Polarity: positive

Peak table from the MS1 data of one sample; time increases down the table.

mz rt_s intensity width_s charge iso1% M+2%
328.027 288 1.1e2 3 - - -
464.218 288 1.0e2 4 - - -
137.062 288 8.0e1 4 - - -
289.052 288 6.0e1 4 - - -
355.122 288 5.9e1 7 - - -
451.200 288 5.0e1 5 - - -
258.112 288 4.8e1 3 - - -
105.036 288 4.5e1 4 - - -
318.011 288 3.0e1 4 - - -
475.087 288 4.7e1 4 - - -
238.040 288 3.9e1 5 - - -
156.972 289 3.3e1 9 - - -
182.978 291 3.6e1 6 - - -
154.994 291 5.8e1 4 - - -
813.170 292 5.5e1 5 - - -
440.011 292 4.6e1 5 - - -
229.978 293 9.2e1 7 - - -
426.164 293 4.3e1 4 - - -
740.100 293 3.3e1 7 - - -
757.175 293 3.2e1 3 - - -
412.015 293 1.1e2 5 - - -
719.120 293 1.1e2 4 - - -
1073.181 293 9.6e1 4 - - -
619.080 293 9.2e1 4 1 36 23
987.222 293 8.1e1 4 1 40 -
733.100 293 7.5e1 5 - - -
327.073 293 7.2e1 3 - - -
1019.248 293 5.0e1 3 - - -
440.017 293 4.9e1 5 - - -
176.047 293 3.6e1 6 - - -
803.142 293 3.6e1 3 - - -
633.113 294 1.1e2 4 1 31 -
363.072 294 1.0e2 10 - - -
1059.157 294 1.0e2 4 - - -
700.167 294 9.1e1 4 - - -
413.021 294 9.0e1 6 1 30 27
1038.295 294 6.7e1 3 - - -
1060.177 294 6.2e1 4 1 73 -
1419.269 294 6.1e1 4 - - -
1089.165 294 3.9e1 5 1 62 -
776.095 294 3.7e1 3 - - -
700.647 294 3.4e1 3 - - -
1043.198 294 3.3e1 4 - - -
1083.182 294 3.2e1 4 - - -
739.097 294 1.0e2 4 - - -
351.015 294 9.9e1 5 - - -
355.072 294 8.2e1 7 - - -
601.070 294 7.7e1 4 - - -
545.128 294 6.7e1 3 - - -
665.141 294 6.1e1 2 1 32 -
663.129 294 5.6e1 4 - - -
391.065 294 5.5e1 3 - - -
367.017 294 5.5e1 4 - - -
396.024 294 5.5e1 4 - - -
331.120 294 5.3e1 4 - - -
696.180 294 4.8e1 4 - - -
438.040 294 4.8e1 6 - - -
326.067 294 3.9e1 8 - - -
357.083 294 3.9e1 4 - - -
600.057 294 3.7e1 5 - - -
1070.178 294 3.5e1 3 - - -
513.098 295 1.1e2 4 - - -
383.113 295 6.1e1 5 - - -
825.328 295 3.2e1 6 1 53 -
514.108 295 3.1e1 3 - - -
1469.208 295 3.1e1 3 - - -
231.978 295 4.3e1 5 - - -
469.185 296 9.2e1 4 1 35 -
251.187 296 4.3e1 8 - - -
398.020 298 3.2e1 3 - - -
706.139 298 9.0e1 2 1 31 -
703.144 298 7.7e1 5 - - -
733.090 298 7.1e1 6 - - -
207.421 298 4.6e1 4 - - -
399.002 298 3.9e1 5 - - -
680.166 298 3.6e1 5 - - -
718.067 298 3.4e1 5 - - -
732.090 298 3.3e1 9 - - -
600.072 298 3.0e1 5 - - -
394.007 299 1.1e2 4 - - -
372.132 299 8.3e1 4 - - -
529.034 299 6.9e1 3 - - -
513.109 299 5.1e1 5 - - -
1128.103 299 3.9e1 5 - - -
433.033 299 3.5e1 6 - - -
397.016 299 1.0e2 6 - - -
182.974 299 3.8e1 4 - - -
183.974 299 3.3e1 10 - - -
176.049 300 3.0e1 3 - - -
111.986 302 4.4e1 8 - - -
538.236 303 3.3e1 3 - - -
718.285 303 3.2e1 2 - - -
182.191 304 7.1e1 6 - - -
112.968 304 3.1e1 15 - - -
154.996 305 5.2e1 4 - - -
154.991 306 7.0e1 5 - - -
335.064 307 4.6e1 3 - - -
559.205 307 3.2e1 6 - - -
207.143 307 3.2e1 2 - - -
335.071 307 3.9e1 5 - - -
